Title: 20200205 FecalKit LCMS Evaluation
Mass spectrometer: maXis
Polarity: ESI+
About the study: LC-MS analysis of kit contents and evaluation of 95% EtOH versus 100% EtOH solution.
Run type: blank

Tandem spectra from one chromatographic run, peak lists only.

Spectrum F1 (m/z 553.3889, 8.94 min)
80.9163:2,99.0136:1,162.8878:1,240.0742:1,261.0964:1,263.1862:1
291.1511:1,298.3345:4,299.3402:1,313.1694:26,314.1753:3,315.1698:1
440.0021:1,491.2476:1,550.6281:33,551.2491:2,551.6309:16,553.3889:100

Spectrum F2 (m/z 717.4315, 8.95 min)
137.0342:15,186.8757:14,194.0682:13,239.0703:15,278.1725:14,325.1420:13
344.7590:17,357.1400:15,379.1933:16,553.3893:43,669.4042:55,670.4191:74
687.4152:15,702.3922:25,714.3607:20,715.4014:16,715.6000:21,717.4254:100

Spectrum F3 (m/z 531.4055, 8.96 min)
76.9747:4,85.0706:19,97.0721:15,99.0887:5,104.9727:99,105.9761:5
106.9686:6,111.0889:13,122.9851:22,125.1080:6,167.1599:8,169.1758:6
241.2043:5,273.1779:20,291.1886:27,345.2009:48,346.2045:8,531.4072:100

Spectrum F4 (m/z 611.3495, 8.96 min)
80.9165:9,107.9387:6,122.0385:6,163.0562:7,193.0617:7,208.9957:8
230.0614:6,255.1063:6,263.1838:6,309.1581:10,313.1674:22,314.1681:6
427.2126:6,553.3893:100,554.3958:28,555.3917:7,608.8555:6,609.3456:37

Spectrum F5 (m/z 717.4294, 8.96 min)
190.8855:14,200.8484:16,313.1723:43,343.1658:21,367.2066:13,386.0970:20
406.1881:15,527.2578:13,553.3848:100,577.3137:15,658.9033:18,659.5841:19
670.4127:32,671.4346:14,671.6009:15,702.4087:21,715.4407:31,717.4297:69

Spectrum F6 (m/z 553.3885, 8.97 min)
263.1848:1,298.3415:1,313.1705:22,314.1729:4,315.1703:1,550.6260:7
551.2816:1,551.6298:4,553.3883:100

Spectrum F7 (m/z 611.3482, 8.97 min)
82.9152:7,115.0510:6,124.9912:6,255.1019:7,313.1710:40,314.1701:10
341.1549:6,377.1200:7,379.1821:6,526.3589:6,553.3898:100,554.3942:41
555.3895:13,556.3956:13,609.2794:11,609.3357:22,609.4083:14,611.3415:13

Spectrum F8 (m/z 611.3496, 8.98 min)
80.9171:5,83.0296:5,93.0407:4,140.0687:3,179.0489:4,184.8675:4
191.0515:5,195.0872:4,313.1665:14,333.0349:5,365.1881:5,550.2594:4
553.3879:100,554.1009:3,554.3868:22,555.3912:7,609.3392:11,611.3452:5

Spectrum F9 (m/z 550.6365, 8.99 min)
123.0550:6,179.0493:4,184.8711:6,209.0555:5,263.1202:5,263.1878:11
267.0743:4,297.1925:4,298.3369:24,307.1551:4,313.1706:100,314.1785:11
323.1400:4,324.8430:4,414.9645:3,510.9649:5,548.2529:3,548.4065:5

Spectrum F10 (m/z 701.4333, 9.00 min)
163.0521:9,181.0596:15,217.0613:9,227.1193:14,230.0889:9,267.1162:11
270.8618:12,284.8043:9,311.1330:9,328.9391:9,370.1496:11,371.0797:11
383.1944:11,415.9038:11,488.8286:9,642.6326:10,644.0016:9,701.4273:100

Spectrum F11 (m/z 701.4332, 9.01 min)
139.0880:4,167.0490:4,209.0601:11,211.0828:4,219.1573:6,223.0508:4
255.1020:4,273.0746:4,282.0645:4,305.1720:4,329.1414:8,362.8195:5
371.0938:8,511.1299:4,699.2957:10,699.3619:4,699.5452:5,701.4335:100

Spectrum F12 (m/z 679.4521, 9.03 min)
198.1062:10,251.0295:9,380.3428:10,437.1812:14,493.2547:14,494.1618:13
494.2455:14,511.2483:13,512.2579:14,549.3060:35,550.3034:11,605.3806:17
623.3763:10,661.4381:15,662.4362:12,677.4553:11,677.5026:10,679.4507:100

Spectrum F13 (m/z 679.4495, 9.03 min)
123.0157:13,242.8279:12,279.1618:15,381.1214:13,437.1857:19,440.1977:12
451.1889:12,495.2860:15,511.2612:12,549.3135:27,621.3484:16,623.3886:15
624.3981:11,661.4379:28,662.4468:15,677.3598:16,677.5027:14,679.4532:100

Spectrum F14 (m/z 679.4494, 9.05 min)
279.1256:22,327.0674:19,341.1891:21,383.1324:30,493.2486:32,494.2578:23
495.2577:24,511.2534:41,549.3157:20,605.3624:29,623.3854:52,624.3940:54
635.0197:23,662.4496:31,676.5881:22,677.4399:20,677.4962:26,679.4535:100

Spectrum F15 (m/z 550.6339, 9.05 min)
108.0294:2,150.0849:3,193.0262:3,212.9933:2,217.0629:2,227.1937:2
249.0946:3,268.1468:2,282.2640:2,295.1360:3,297.3181:2,298.3352:14
299.3396:4,308.9352:2,332.1772:2,391.2390:2,447.2743:2,550.6257:100

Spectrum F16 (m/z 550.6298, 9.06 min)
80.9174:5,152.0578:2,163.0530:2,169.0255:2,210.1665:2,220.9408:2
295.1024:3,298.3354:12,299.3433:4,313.1571:3,334.9708:2,429.1058:2
489.3499:2,500.8633:2,508.3162:2,529.3121:2,548.6141:2,550.6261:100

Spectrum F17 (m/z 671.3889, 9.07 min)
80.9176:9,160.9638:6,235.0838:5,257.0286:6,293.0865:5,347.1632:5
348.1060:5,368.1946:6,420.2237:5,421.2638:6,430.3640:5,501.2467:7
511.2821:5,603.3676:7,669.2891:5,669.3822:12,669.5529:5,671.3857:100

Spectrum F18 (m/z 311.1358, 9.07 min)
82.9127:18,83.0537:24,111.0903:29,117.0433:13,142.0996:13,142.8756:13
153.1045:17,166.9534:13,193.0621:17,237.0951:46,242.8275:13,251.1417:16
253.0810:15,275.2621:17,293.2767:20,309.1145:38,309.1511:31,311.1371:100

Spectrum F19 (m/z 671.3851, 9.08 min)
155.0814:4,178.0717:4,216.9088:4,296.9780:4,311.1082:4,325.2489:4
326.9953:4,427.2304:4,441.1948:4,510.3432:4,523.9859:4,615.5928:4
651.3557:3,668.3633:4,669.3325:4,669.5487:4,669.6365:5,671.3881:100

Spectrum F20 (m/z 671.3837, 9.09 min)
181.0285:5,201.0305:5,263.1093:5,293.1781:9,295.1017:5,331.1409:7
335.1711:5,343.1581:6,351.0640:5,367.1624:7,430.0867:5,457.3967:5
595.2947:5,625.9030:4,652.6171:4,668.4086:5,669.3354:6,671.3810:100

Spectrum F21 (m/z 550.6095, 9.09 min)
137.0321:16,138.0382:20,173.0076:15,185.8716:18,208.8817:21,242.8362:18
243.8359:18,244.2157:15,271.0945:25,281.1238:20,298.3356:100,299.3340:20
321.1225:18,363.1252:16,483.1642:16,483.4130:16,532.3730:22,548.4261:21

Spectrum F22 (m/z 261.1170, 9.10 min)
124.0625:5,138.0847:7,144.9981:6,168.0210:6,173.0263:6,184.8692:7
188.0573:4,189.0699:4,203.0184:5,221.1580:8,225.0930:4,225.1295:6
231.8851:6,261.1172:100

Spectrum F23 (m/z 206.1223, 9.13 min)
83.0311:30,123.0178:24,124.0618:23,125.0687:17,137.0706:20,141.9118:14
148.0634:70,165.0935:100,187.0164:17,206.1204:30

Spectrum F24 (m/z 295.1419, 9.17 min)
90.9462:7,115.0487:8,123.0139:11,131.0353:9,139.0590:10,158.9492:9
165.0276:9,177.0693:14,179.0812:9,183.0036:9,203.0870:10,221.0961:20
232.9685:9,235.1130:19,236.7592:10,237.0944:35,293.1142:8,295.1415:100

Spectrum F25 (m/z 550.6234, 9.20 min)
80.9173:2,82.9132:1,95.0578:1,150.9616:2,193.0677:3,196.8459:2
216.0789:1,235.0439:2,266.1672:2,291.0760:2,297.3338:2,298.3351:6
375.2390:1,428.0226:2,487.3996:1,548.4120:2,548.6020:2,550.6278:100

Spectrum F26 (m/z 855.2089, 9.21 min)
215.0479:12,221.0731:13,267.9797:10,281.1268:10,293.1244:10,353.1882:12
355.0594:12,356.0597:26,357.0522:13,371.0872:12,381.1233:12,391.1571:10
427.1439:11,836.1790:11,851.4587:12,853.4000:13,853.6005:13,855.2083:100

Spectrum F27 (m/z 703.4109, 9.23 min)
124.0256:8,196.8475:10,251.1089:10,325.1194:9,345.2015:9,365.1808:10
379.2321:11,439.2017:11,495.2629:11,552.3493:8,671.3782:100,672.3880:51
685.3936:8,700.4183:8,701.3992:11,701.4831:10,701.5491:9,703.4139:98

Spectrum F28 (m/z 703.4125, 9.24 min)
131.9912:13,184.8674:11,213.9895:10,294.1613:14,359.9247:12,403.1807:13
425.2239:15,441.0953:11,461.3916:13,645.3846:15,671.3797:100,672.3885:47
673.3965:11,685.4175:22,701.3832:13,701.5045:13,701.5952:18,703.4115:99

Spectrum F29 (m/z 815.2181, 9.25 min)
109.0729:21,195.0767:20,209.0580:28,221.0826:33,239.0813:26,240.0853:20
266.9825:29,269.9668:18,281.0371:29,307.1348:26,326.9559:22,341.0078:19
355.0594:100,356.0668:48,503.1053:22,577.1260:30,813.4072:27,813.6530:25

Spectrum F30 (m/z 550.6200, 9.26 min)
97.0368:38,123.0125:29,138.0775:29,144.9634:28,148.9576:29,169.0204:33
183.0507:28,221.0979:33,263.1523:34,266.8414:28,279.1437:30,298.3361:100
299.3502:72,318.9796:30,381.2963:34,445.7571:30,491.2406:35,497.2398:35

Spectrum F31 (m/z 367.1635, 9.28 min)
80.9184:23,82.9140:27,110.9782:10,123.0152:11,137.0322:14,161.0726:11
179.0509:13,191.0872:8,193.0645:12,195.0806:11,205.0102:8,209.0593:9
237.0957:20,329.1560:10,365.1332:45,365.1883:63,365.2354:12,367.1647:100

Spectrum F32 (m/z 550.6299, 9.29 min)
91.0263:1,101.0305:1,137.0324:2,152.0895:1,164.9341:1,201.1490:1
210.1732:1,218.9061:1,219.1196:1,267.1133:1,298.3360:8,319.0631:1
326.8599:1,386.0220:1,483.2045:1,547.4951:2,548.2831:2,550.6263:100

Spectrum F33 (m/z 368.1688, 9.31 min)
80.9175:45,123.0207:47,124.0626:39,135.0584:62,137.0403:40,147.0958:36
153.1069:34,181.0653:82,197.0645:41,221.1014:39,237.0976:57,253.0881:50
253.1632:36,281.0833:34,311.1325:40,333.1977:38,366.1813:57,368.1653:100

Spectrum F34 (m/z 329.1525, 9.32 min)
80.9171:26,123.0155:23,155.0466:17,158.9424:42,162.8847:13,182.0070:13
184.8738:24,197.0632:19,211.0766:16,225.0592:18,229.1913:12,253.0907:12
255.1039:18,261.0992:12,271.1407:14,286.1817:13,327.1324:27,329.1486:100

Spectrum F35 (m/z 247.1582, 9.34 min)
80.9159:4,107.9398:1,124.0616:100,125.0658:11,148.0661:8,149.0610:2
165.0931:2,189.0930:3,190.0859:1,206.1243:4

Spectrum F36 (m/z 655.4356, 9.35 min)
111.0513:16,227.1145:13,286.1155:16,315.0951:13,319.1443:13,329.1492:14
343.1196:13,408.3029:13,446.2869:15,454.1416:14,460.2867:22,485.1192:14
517.1985:13,521.2268:12,539.3348:14,652.3521:13,653.2939:18,655.4443:100

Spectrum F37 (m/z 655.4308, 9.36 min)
204.9899:10,249.0553:10,329.1509:10,351.1751:11,355.1642:11,367.1594:11
411.1763:10,435.2247:10,441.2022:14,445.2628:34,446.2727:15,460.2870:26
491.1711:15,653.3106:20,653.3777:15,653.4287:11,653.5012:11,655.4396:100

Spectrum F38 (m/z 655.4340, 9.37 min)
195.0860:6,266.1359:4,295.1550:5,339.1335:6,353.1569:7,417.2360:10
418.2451:8,443.2827:5,444.3066:5,445.2651:35,446.2719:5,460.2891:27
461.2880:4,572.9672:5,652.3870:4,653.3234:5,653.4998:6,655.4327:100

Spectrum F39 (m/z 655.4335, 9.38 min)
251.0760:3,255.1215:4,267.7752:3,314.1255:4,326.1227:3,353.2002:5
381.1791:4,417.2268:8,443.3007:4,445.2646:52,446.2724:12,460.2901:34
461.2972:10,584.9137:3,652.4844:3,653.2702:6,653.3188:7,655.4323:100

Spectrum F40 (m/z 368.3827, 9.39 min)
80.9184:12,82.9126:6,90.9469:5,111.0882:5,123.0167:6,128.0865:6
179.0476:7,179.1389:6,196.8506:5,209.0620:10,223.0771:7,237.0966:16
239.1069:6,266.0969:5,311.1384:6,311.1705:5,366.1978:7,368.3817:100

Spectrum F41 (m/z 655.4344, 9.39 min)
139.0518:4,167.0763:3,242.8310:4,281.0908:3,323.1372:3,353.1794:4
367.1965:3,371.1662:3,385.1718:4,417.2414:5,439.1602:3,445.2651:18
446.2636:6,460.2891:24,461.3025:8,653.3675:3,653.5397:3,655.4320:100

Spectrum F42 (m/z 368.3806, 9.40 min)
80.9165:12,81.0398:9,123.0154:8,135.0507:6,137.0339:13,151.0515:9
156.0815:6,170.1284:6,178.0785:6,195.0746:10,198.8420:12,209.0681:6
226.1977:6,237.0935:12,311.1336:6,337.1672:8,366.3641:7,368.3807:100

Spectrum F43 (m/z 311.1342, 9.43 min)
82.9132:15,95.0185:8,95.0553:8,128.1190:8,181.0596:10,184.1485:8
184.8699:8,193.0662:10,238.0686:11,251.1161:8,270.2954:10,293.2663:10
294.1715:8,309.1087:11,309.1520:23,309.2022:8,309.2644:9,311.1369:100

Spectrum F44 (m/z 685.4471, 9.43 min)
80.9170:100,124.0502:68,126.0036:86,179.0936:65,233.0239:69,246.8718:80
251.1174:65,254.0917:78,265.0083:77,277.1155:65,286.9608:63,353.1305:69
404.1917:62,490.8547:65,507.2501:65,522.0004:63,570.3575:63,581.5236:63

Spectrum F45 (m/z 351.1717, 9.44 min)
90.9474:23,97.0352:27,111.0527:21,132.9590:20,142.0565:21,158.9444:24
179.0479:20,181.0651:29,191.0845:28,216.9093:21,221.0971:33,223.0757:28
225.0723:19,230.1228:23,265.0965:20,295.1360:20,349.1676:100,349.2522:21

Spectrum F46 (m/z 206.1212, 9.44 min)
80.9177:6,83.0313:9,126.0699:9,146.9791:9,148.0648:42,150.9711:6
163.0918:6,163.9462:14,164.0496:10,165.0940:100,166.0764:15,167.2083:6
189.1139:6,190.9798:8

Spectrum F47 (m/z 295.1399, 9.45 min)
82.9161:7,90.9466:17,123.0137:7,137.0698:14,158.9424:18,177.0679:6
190.9834:7,195.0806:12,205.0670:10,226.9356:8,235.1131:14,237.0968:46
254.2670:8,261.0601:10,277.1266:6,293.1255:21,293.1586:11,295.1381:100

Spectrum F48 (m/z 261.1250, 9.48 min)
90.9501:82,124.0629:37,138.0457:85,174.9507:53,175.0119:67,176.0128:67
176.9953:45,205.0407:55,205.0665:53,214.0332:52,215.0134:100

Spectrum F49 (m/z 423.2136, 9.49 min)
80.9188:26,107.9374:28,124.0238:34,149.0735:27,195.0811:34,197.0586:44
223.0799:44,251.1086:52,293.1297:27,321.1358:37,325.2026:33,335.1376:34
351.2280:32,364.3058:28,365.1863:37,365.2498:31,389.0558:30,421.2119:100

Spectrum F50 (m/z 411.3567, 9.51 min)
123.0164:25,124.0649:18,137.0327:23,175.0153:17,179.0500:21,193.0634:23
193.1007:18,216.9115:32,237.0925:47,281.1291:22,289.1786:20,308.1484:19
351.1701:17,356.1716:20,371.1562:37,409.1747:31,409.2178:100,411.3594:58

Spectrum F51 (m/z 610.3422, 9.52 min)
137.0340:31,150.9806:28,181.0671:43,193.0709:43,273.1294:27,297.1326:47
311.1149:32,324.1495:27,349.2095:29,353.1839:45,433.3055:28,451.2370:28
549.4286:40,551.2616:28,607.2805:29,608.3216:32,608.3989:31,610.3461:100

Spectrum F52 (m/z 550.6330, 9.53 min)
80.9201:1,123.0598:1,184.8660:2,197.0554:1,216.9073:2,241.0039:1
262.1034:1,269.1238:1,291.1427:1,296.3181:2,298.3342:2,299.3398:3
305.1225:1,377.1805:1,380.9834:2,381.1875:2,548.6262:1,550.6270:100

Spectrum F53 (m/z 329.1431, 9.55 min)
90.9455:62,91.0253:36,115.0368:35,121.0383:36,137.0345:57,173.1130:40
175.0128:33,179.0851:37,193.0969:36,197.0780:63,223.0789:35,233.1128:35
239.1037:34,255.1091:46,256.1026:43,267.1111:52,327.1566:100,327.2530:34

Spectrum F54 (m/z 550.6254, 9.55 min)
80.9189:2,168.9654:1,181.0599:2,185.0362:1,197.0344:2,207.0867:2
225.8647:1,228.1195:2,249.0644:1,293.1184:2,298.3347:9,299.3332:3
377.1257:1,399.3930:1,400.1391:1,489.2757:1,493.2682:1,550.6260:100

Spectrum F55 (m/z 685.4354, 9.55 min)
80.9156:14,112.0301:13,138.0336:12,165.0300:12,290.9017:13,325.1540:15
341.1508:15,347.0863:11,377.1573:11,432.9576:14,473.1485:11,484.2109:12
583.5408:12,682.3312:14,682.4359:13,683.3237:20,683.3703:15,685.4387:100

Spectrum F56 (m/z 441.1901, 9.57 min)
82.9138:70,100.0223:35,107.9406:56,123.0184:92,165.0289:54,177.0794:35
178.0728:40,179.0455:42,184.8695:40,193.0699:44,197.0615:56,209.0600:56
216.9113:37,255.1040:54,274.9735:45,439.1952:69,439.2224:100,439.2710:44

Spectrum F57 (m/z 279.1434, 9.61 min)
90.9466:18,124.9973:31,128.9591:14,149.0777:20,150.1037:15,157.9971:18
165.0357:20,165.1405:15,175.0588:18,203.0098:24,219.0811:20,220.0902:23
222.1034:19,252.1199:17,261.1371:13,261.9739:13,277.1189:20,279.1423:100

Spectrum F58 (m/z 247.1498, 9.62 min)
80.9165:5,123.9858:1,124.0618:100,125.0643:11,148.0680:6,165.0923:4
166.0981:1,178.1156:1,189.0979:3,206.1221:3,230.1205:1,247.1520:18

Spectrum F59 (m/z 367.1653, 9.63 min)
121.0392:15,129.9586:9,130.0976:9,137.0352:19,163.0536:14,191.0124:17
195.0423:10,237.0958:19,248.1164:13,249.1424:9,267.1059:11,285.0537:10
306.1621:10,307.1740:14,309.1588:13,365.1411:40,365.1855:56,367.1670:100

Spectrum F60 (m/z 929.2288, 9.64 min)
184.8740:4,200.9350:4,267.9820:6,295.1183:5,301.0619:4,302.0786:4
342.0149:4,372.1088:5,373.0892:8,445.1142:7,447.1104:5,473.2150:4
479.2509:4,504.1037:4,704.3608:5,763.4686:4,925.4835:5,929.2336:100

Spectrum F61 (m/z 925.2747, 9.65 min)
221.0672:31,266.9849:29,281.0381:79,282.0392:75,283.0139:30,284.1022:32
284.9955:27,299.0493:51,341.0121:32,345.1507:34,355.0628:100,359.0195:36
371.0954:48,372.0950:34,429.0817:50,445.1088:76,519.1346:29,922.8658:31

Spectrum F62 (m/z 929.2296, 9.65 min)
223.0484:9,267.1044:6,299.0506:5,301.0588:5,351.1855:5,355.0660:13
356.0690:8,357.0536:11,371.0900:13,372.0928:8,429.0943:6,430.0752:5
445.1093:14,446.1169:10,447.1096:6,925.4527:6,927.2881:7,929.2297:100

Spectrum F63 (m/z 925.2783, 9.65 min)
207.0173:37,223.0488:41,266.9873:74,267.1446:43,281.0367:59,283.0327:47
297.0690:30,299.0443:50,342.0014:33,355.0625:100,356.0616:73,361.0155:25
371.0907:71,372.0941:32,429.0766:57,430.0791:31,445.1113:43,447.1222:25

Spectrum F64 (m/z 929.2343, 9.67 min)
197.0583:6,206.1224:6,223.0480:6,265.1064:6,341.0027:9,341.6714:5
356.0666:12,357.0581:9,371.0913:9,410.3091:5,430.0870:7,442.2099:5
497.2752:5,538.2670:6,601.2530:5,685.4578:5,925.8856:5,929.2299:100

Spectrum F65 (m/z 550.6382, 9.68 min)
80.9179:17,123.0153:22,165.0660:13,193.1876:14,194.0743:13,216.9028:19
271.1041:13,279.0416:11,296.3215:26,298.3372:100,299.3368:16,307.1001:19
315.1157:13,416.2823:12,439.1908:16,442.2112:11,548.2540:15,548.4462:13

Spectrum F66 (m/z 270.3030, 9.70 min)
102.9844:6,123.0166:14,134.9794:6,139.0239:8,147.1003:7,148.0617:8
148.0909:6,149.1092:7,153.0027:7,165.0680:8,181.0725:6,186.2032:13
189.0934:10,197.0620:7,211.0806:14,221.0885:7,228.1013:6,270.3032:100

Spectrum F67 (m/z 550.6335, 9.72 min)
123.0178:3,164.9090:1,216.9117:1,241.0310:1,245.0622:1,277.1634:2
283.1285:1,296.3208:3,298.3362:8,311.1371:1,333.1906:1,336.1448:1
355.1724:1,391.2161:1,506.9413:1,548.0540:1,548.6025:1,550.6276:100

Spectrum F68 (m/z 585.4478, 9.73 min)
80.9177:18,126.9512:11,184.8726:10,191.0895:14,197.0640:17,313.1512:17
350.9069:10,354.1396:10,386.2986:10,409.2100:17,464.0926:10,467.2551:13
499.3703:16,551.2418:10,582.3405:11,583.2427:11,583.3300:17,585.4482:100

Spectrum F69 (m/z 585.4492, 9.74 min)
80.9150:20,151.0517:13,166.0313:15,216.9101:20,249.0335:14,251.0777:18
269.1189:15,297.1198:14,329.1480:15,344.9506:12,391.1807:17,419.1970:14
421.1033:19,530.3408:15,582.2872:22,583.2739:35,583.3350:50,585.4518:100

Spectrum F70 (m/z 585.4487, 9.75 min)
80.9173:8,116.0886:6,149.0159:6,169.0235:6,170.1087:6,216.9107:8
235.1150:9,239.1096:7,254.1403:6,267.1116:6,284.0459:6,313.1240:8
352.8808:6,582.5889:8,583.2308:6,583.3474:11,583.4421:8,585.4465:100

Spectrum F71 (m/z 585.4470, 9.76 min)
80.9168:11,150.0717:5,182.0617:5,193.0629:7,211.0756:5,216.9040:6
223.0727:6,266.0697:5,313.1263:6,323.1360:5,358.1399:4,519.2653:5
529.3875:7,530.3929:5,582.3402:10,583.3223:12,583.4810:6,585.4501:100

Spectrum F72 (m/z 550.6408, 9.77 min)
80.9180:36,139.0135:17,238.1005:27,254.9731:17,265.0928:36,267.1118:17
294.0856:17,296.3334:19,298.3386:100,299.3398:22,300.3435:29,324.1783:19
325.0605:27,333.1957:17,425.1576:17,431.3759:17,490.3745:24,548.4564:17

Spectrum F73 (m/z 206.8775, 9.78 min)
80.9166:96,83.0299:14,110.0493:15,124.0594:13,127.0256:18,135.0799:15
148.0641:93,148.9611:31,149.0699:18,149.9423:14,165.0933:100,166.0774:56
167.0830:15,179.0859:14,190.0753:29

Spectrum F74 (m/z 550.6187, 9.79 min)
104.9641:1,108.0283:1,163.0512:2,184.9596:1,229.0611:1,295.1070:1
296.3176:2,298.3345:8,299.3435:2,355.1115:2,357.1411:1,438.2292:1
470.9575:1,483.2502:1,547.3524:1,548.2876:2,549.0840:1,550.6268:100
